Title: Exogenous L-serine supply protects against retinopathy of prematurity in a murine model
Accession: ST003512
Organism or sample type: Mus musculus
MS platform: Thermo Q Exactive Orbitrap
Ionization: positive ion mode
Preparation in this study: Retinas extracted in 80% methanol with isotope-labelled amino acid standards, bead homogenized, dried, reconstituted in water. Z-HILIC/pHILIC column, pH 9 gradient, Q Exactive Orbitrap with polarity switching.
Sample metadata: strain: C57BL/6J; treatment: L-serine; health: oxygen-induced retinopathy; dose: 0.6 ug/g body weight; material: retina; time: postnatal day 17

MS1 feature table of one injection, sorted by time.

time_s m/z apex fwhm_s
458 127.0725 6.0e4 17
458 190.0815 4.8e4 7
458 492.1741 2.7e4 20
458 166.0969 2.5e4 61
458 78.3561 2.2e4 11
459 496.1772 2.3e5 9
459 155.1537 1.3e5 22
459 160.1326 7.0e4 15
459 567.1351 2.5e4 8
461 390.1605 1.9e5 24
461 297.1433 1.3e5 20
461 382.1456 4.6e4 10
461 271.1387 3.0e4 8
461 357.1865 3.0e4 11
462 599.0890 7.9e4 13
462 537.3909 2.3e4 7
462 140.0126 2.2e4 9
462 536.9436 2.2e4 17
464 269.0062 7.0e4 11
464 422.1006 2.4e4 21
464 78.3579 2.2e4 25
465 136.0372 3.5e4 17
465 391.1640 3.4e4 22
465 115.0753 2.4e4 26
465 574.6997 2.2e4 8
466 271.0908 9.3e4 20
466 102.0664 7.2e4 17
466 137.0202 3.8e4 18
466 401.1291 3.6e4 14
466 137.1575 2.9e4 16
466 137.0685 2.9e4 16
466 69.8919 2.3e4 14
466 526.1883 2.2e4 16
467 174.1482 1.3e5 16
467 457.2030 3.4e4 10
467 143.0811 3.0e4 34
467 137.0264 2.2e4 19
467 537.3952 2.2e4 9
469 436.1485 2.6e4 16
469 157.2585 2.3e4 19
470 136.6029 5.4e4 19
470 137.4899 5.4e4 17
470 209.0912 3.4e4 17
470 434.1656 3.0e4 20
470 221.8803 2.9e4 12
470 78.3571 2.6e4 33
470 187.1513 2.3e4 21
470 827.5684 2.3e4 9
471 111.0918 2.0e5 87
471 186.0865 1.8e5 17
471 314.1446 1.6e5 14
471 94.0403 1.4e5 21
471 270.0842 1.2e5 22
471 139.1225 8.1e4 8
471 126.0661 6.7e4 18
471 84.6689 3.8e4 15
471 263.1091 3.4e4 15
471 136.6058 2.8e4 15
471 192.0647 2.5e4 17
471 88.4574 2.3e4 28
471 133.9955 2.2e4 13
472 70.0657 7.0e4 33
472 120.0192 6.1e4 17
472 372.1498 4.4e4 33
472 136.6052 3.8e4 20
472 372.0348 3.7e4 16
472 137.4873 3.6e4 12
472 78.3564 3.2e4 27
472 241.1271 2.6e4 9
472 353.8314 2.5e4 22
472 123.0665 2.2e4 25
475 194.0472 6.7e4 7
475 114.0550 6.6e4 13
475 188.0909 2.2e4 13
475 96.0447 2.2e4 15
477 132.1288 1.9e5 7
477 103.9554 1.1e5 17
477 400.1812 5.9e4 15
477 206.1015 5.6e4 10
477 192.0495 4.6e4 28
477 233.1123 3.9e4 16
477 219.0966 2.8e4 15
478 137.0160 2.0e5 10
478 148.0599 1.0e5 16
478 128.0705 6.1e4 42
478 105.9535 4.9e4 10
478 479.1482 4.9e4 16
478 145.0131 3.8e4 16
478 192.8872 3.3e4 44
478 122.0712 2.7e4 17
478 145.9788 2.6e4 52
478 291.1583 2.2e4 17
480 205.0811 3.9e4 17
480 313.0505 3.6e4 9
480 380.1301 3.3e4 12
480 87.0937 2.8e4 8
481 132.0737 2.3e5 12
482 139.0892 4.2e4 15
482 139.1490 4.1e4 8
482 146.0265 2.5e4 21
